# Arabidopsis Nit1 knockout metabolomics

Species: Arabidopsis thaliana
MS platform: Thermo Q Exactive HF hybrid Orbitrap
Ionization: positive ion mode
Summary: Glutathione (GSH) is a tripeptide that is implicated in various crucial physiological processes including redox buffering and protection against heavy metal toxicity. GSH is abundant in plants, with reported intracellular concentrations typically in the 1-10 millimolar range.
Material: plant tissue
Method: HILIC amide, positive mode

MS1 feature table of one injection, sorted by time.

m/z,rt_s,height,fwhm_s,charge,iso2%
143.1181,80,7.1e5,2,-,-
166.0978,80,6.9e5,4,-,-
252.1574,80,6.9e5,2,-,-
383.0976,80,3.8e6,2,-,-
405.0797,80,3.2e6,2,-,-
436.1729,80,2.0e6,2,1,-
100.0289,80,1.8e6,2,-,-
209.1176,80,1.3e6,2,-,-
100.0310,80,9.9e5,2,-,-
102.0551,80,7.3e5,5,-,-
428.1556,80,6.3e5,2,-,-
247.0603,80,6.0e5,2,-,-
162.0552,80,5.8e5,2,-,-
554.1776,80,5.7e5,2,-,-
361.1035,81,1.7e6,3,1,-
406.1623,81,4.0e6,2,1,-
381.1659,81,2.3e6,2,-,-
304.0827,81,1.2e6,2,-,-
71.0493,81,6.4e5,2,-,-
117.0575,81,6.0e5,2,-,-
198.1492,82,3.9e6,1,-,-
216.1598,82,3.8e6,1,-,-
135.0476,82,2.8e6,2,-,-
380.1611,82,1.7e6,3,-,-
184.1335,82,1.4e6,1,-,-
222.0985,82,1.3e6,2,-,-
512.2035,82,1.2e6,1,-,-
202.1440,82,1.1e6,1,-,-
464.1583,82,6.8e5,2,-,-
180.0691,82,4.9e6,1,-,-
142.1228,82,4.7e6,2,-,-
237.0873,82,3.8e6,2,-,-
221.1209,82,3.8e6,2,-,-
482.1927,82,2.8e6,2,1,-
229.1550,82,2.8e6,1,-,-
124.1123,82,2.2e6,2,-,-
218.1213,82,2.1e6,2,-,-
153.0912,82,1.6e6,2,-,-
152.1071,82,1.4e6,2,-,-
125.0962,82,1.2e6,2,-,-
